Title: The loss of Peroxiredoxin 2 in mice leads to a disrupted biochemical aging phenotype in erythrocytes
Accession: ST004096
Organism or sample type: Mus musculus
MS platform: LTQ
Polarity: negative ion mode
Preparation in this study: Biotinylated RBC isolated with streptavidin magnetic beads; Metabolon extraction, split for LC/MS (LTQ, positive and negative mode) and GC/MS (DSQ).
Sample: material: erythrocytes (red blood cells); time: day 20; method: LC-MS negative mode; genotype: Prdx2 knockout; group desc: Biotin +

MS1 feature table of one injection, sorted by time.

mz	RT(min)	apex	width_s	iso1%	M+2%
222.2	6.64	2.6e3	11	-	-
302.5	6.64	1.8e3	17	-	-
382.9	6.65	1.0e3	2	-	-
333.4	6.66	1.5e3	5	-	-
327.1	6.67	1.2e3	6	-	-
242.2	6.67	2.0e3	5	-	-
313.9	6.67	9.5e2	4	-	-
212.2	6.68	3.1e3	5	-	-
339.0	6.68	1.4e3	2	-	-
363.1	6.69	1.8e3	11	-	-
372.9	6.70	1.0e3	6	-	-
273.8	6.72	1.5e3	4	-	-
224.1	6.72	1.0e3	4	-	-
268.6	6.72	1.0e3	4	-	-
329.0	6.73	1.8e3	5	-	-
302.7	6.73	9.7e2	6	-	-
372.5	6.75	1.2e3	9	-	-
326.6	6.75	1.2e3	3	-	-
280.6	6.76	1.6e3	2	-	-
350.3	6.76	1.3e3	17	-	-
288.1	6.76	1.3e3	11	-	-
379.9	6.77	1.0e3	13	-	-
313.4	6.77	1.0e3	4	-	-
262.4	6.79	1.3e3	4	-	-
330.7	6.80	1.3e3	6	-	-
222.9	6.82	3.4e3	14	-	-
314.8	6.82	1.4e3	6	-	-
315.8	6.83	1.4e3	13	-	-
379.0	6.83	1.3e3	7	-	-
329.0	6.83	1.3e3	4	-	-
238.2	6.83	9.6e2	9	-	-
306.3	6.85	1.0e3	3	-	-
330.1	6.86	1.3e3	5	-	-
365.2	6.86	1.2e3	13	-	-
120.4	6.88	5.6e3	6	-	-
274.2	6.88	1.9e3	10	-	-
328.2	6.88	1.4e3	3	-	-
272.9	6.89	1.4e3	7	-	-
266.8	6.89	1.3e3	5	-	-
314.1	6.89	1.1e3	8	-	-
258.2	6.89	9.7e2	5	-	-
240.6	6.90	1.2e3	4	-	-
372.8	6.91	1.0e3	6	-	-
270.4	6.92	1.4e3	5	-	-
272.3	6.92	9.6e2	4	-	-
222.3	6.94	2.1e3	6	-	-
330.4	6.94	1.3e3	8	30	-
372.3	6.98	9.8e2	3	-	-
363.1	6.99	1.4e3	13	-	-
250.7	7.01	1.1e3	4	-	-
278.3	7.01	1.0e3	6	-	-
328.6	7.04	1.0e3	6	-	-
222.8	7.05	2.8e3	15	-	-
363.6	7.05	2.0e3	3	-	-
350.8	7.08	1.1e3	2	-	-
268.6	7.09	1.2e3	3	-	-
314.5	7.10	9.6e2	6	-	-
102.2	7.11	8.3e3	2	-	-
316.0	7.11	2.5e3	3	-	-
224.3	7.11	1.3e3	7	-	-
272.9	7.15	1.4e3	5	-	-
120.4	7.18	6.6e3	2	-	-
379.8	7.18	1.0e3	5	38	-
288.1	7.19	1.1e3	8	-	-
372.7	7.21	1.4e3	10	-	-
248.1	7.21	1.3e3	3	-	-
350.5	7.21	1.5e3	4	-	-
237.1	7.21	1.3e3	3	-	-
315.0	7.21	1.3e3	9	-	-
338.4	7.21	1.1e3	6	-	-
300.2	7.22	2.7e3	3	-	-
258.4	7.22	1.8e3	3	-	-
328.9	7.22	1.2e3	2	-	-
362.8	7.22	1.1e3	6	-	-
296.0	7.22	9.6e2	2	-	-
204.2	7.23	1.4e3	16	-	-
220.3	7.23	1.2e3	6	-	-
330.3	7.24	1.4e3	6	-	-
333.6	7.24	1.1e3	7	-	-
236.3	7.25	1.0e3	3	-	-
251.3	7.28	1.5e3	16	-	-
365.3	7.29	1.1e3	2	-	-
407.0	7.30	1.1e3	3	-	-
314.2	7.31	1.3e3	8	-	-
333.0	7.31	1.0e3	5	-	-
332.6	7.32	1.0e3	5	-	-
272.3	7.33	1.0e3	5	-	-
329.0	7.34	1.5e3	10	-	-
120.3	7.35	3.5e3	6	-	-
235.2	7.35	1.5e3	8	-	-
239.0	7.36	1.6e3	3	-	-
299.3	7.37	1.7e3	14	-	-
192.1	7.37	1.6e3	3	-	-
273.0	7.37	1.3e3	5	-	-
315.3	7.39	1.4e3	5	-	-
313.2	7.40	1.1e3	2	-	-
120.4	7.43	6.4e3	4	-	-
314.6	7.43	1.8e3	2	-	-
289.0	7.43	1.4e3	2	-	-
338.3	7.46	9.5e2	2	-	-
